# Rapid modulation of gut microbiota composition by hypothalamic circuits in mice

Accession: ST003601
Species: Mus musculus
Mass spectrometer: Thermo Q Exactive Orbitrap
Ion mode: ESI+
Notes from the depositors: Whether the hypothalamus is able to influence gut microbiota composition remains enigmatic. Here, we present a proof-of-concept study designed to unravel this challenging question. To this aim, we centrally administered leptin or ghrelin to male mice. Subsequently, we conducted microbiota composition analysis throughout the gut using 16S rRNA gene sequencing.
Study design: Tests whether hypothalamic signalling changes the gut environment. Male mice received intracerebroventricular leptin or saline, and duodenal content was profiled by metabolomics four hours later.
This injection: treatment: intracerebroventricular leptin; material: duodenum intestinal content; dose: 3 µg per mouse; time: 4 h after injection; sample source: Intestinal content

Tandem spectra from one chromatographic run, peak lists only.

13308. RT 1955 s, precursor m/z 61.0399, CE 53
peak 52.7870 / 225;
peak 57.8856 / 212;
peak 61.0399 / 999

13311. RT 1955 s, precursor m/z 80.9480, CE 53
peak 53.9979 / 507;
peak 54.0343 / 999

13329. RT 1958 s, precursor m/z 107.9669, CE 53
peak 60.0850 / 289;
peak 62.9998 / 999

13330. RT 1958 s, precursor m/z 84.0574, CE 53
peak 53.0024 / 387;
peak 56.0498 / 999

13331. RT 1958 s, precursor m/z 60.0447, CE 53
peak 60.0448 / 83;
peak 60.0811 / 999

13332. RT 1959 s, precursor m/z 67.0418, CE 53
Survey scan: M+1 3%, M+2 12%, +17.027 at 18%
peak 61.5672 / 999

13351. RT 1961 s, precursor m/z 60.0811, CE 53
peak 60.0447 / 90;
peak 60.0811 / 999

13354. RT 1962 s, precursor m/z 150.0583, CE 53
peak 56.0498 / 652;
peak 61.0109 / 871;
peak 61.0717 / 285;
peak 92.0031 / 999;
peak 104.0531 / 460

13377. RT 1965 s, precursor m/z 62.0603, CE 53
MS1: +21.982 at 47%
peak 52.5038 / 314;
peak 53.8106 / 347;
peak 55.4505 / 305;
peak 62.0604 / 999

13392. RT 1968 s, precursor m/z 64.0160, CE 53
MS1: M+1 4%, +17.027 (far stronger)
peak 64.0185 / 999

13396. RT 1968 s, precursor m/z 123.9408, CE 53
peak 77.0914 / 999;
peak 92.0040 / 715;
peak 113.8854 / 758

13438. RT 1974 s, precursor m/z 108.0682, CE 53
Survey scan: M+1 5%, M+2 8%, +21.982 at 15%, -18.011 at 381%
peak 62.9999 / 999;
peak 66.0338 / 544;
peak 92.0037 / 541;
peak 95.8855 / 531

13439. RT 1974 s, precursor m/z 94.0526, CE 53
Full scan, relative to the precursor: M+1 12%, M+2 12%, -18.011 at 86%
peak 52.0185 / 999;
peak 62.8315 / 520

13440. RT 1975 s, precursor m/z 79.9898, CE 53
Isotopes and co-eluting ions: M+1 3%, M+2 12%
peak 55.8177 / 915;
peak 62.1144 / 999

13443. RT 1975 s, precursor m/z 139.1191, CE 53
peak 52.0314 / 352;
peak 92.0033 / 591;
peak 92.1105 / 699;
peak 93.0451 / 617;
peak 98.0601 / 725;
peak 121.0397 / 999

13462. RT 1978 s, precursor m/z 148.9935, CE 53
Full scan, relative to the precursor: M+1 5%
peak 51.5017 / 834;
peak 51.8077 / 725;
peak 57.2517 / 830;
peak 69.3076 / 923;
peak 70.6597 / 940;
peak 73.7571 / 926;
peak 90.3332 / 939;
peak 91.3693 / 849;
peak 118.1591 / 999;
peak 142.3879 / 870

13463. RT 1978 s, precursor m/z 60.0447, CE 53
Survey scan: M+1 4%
peak 54.9571 / 999

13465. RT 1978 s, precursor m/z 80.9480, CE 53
peak 53.9979 / 483;
peak 54.0343 / 999
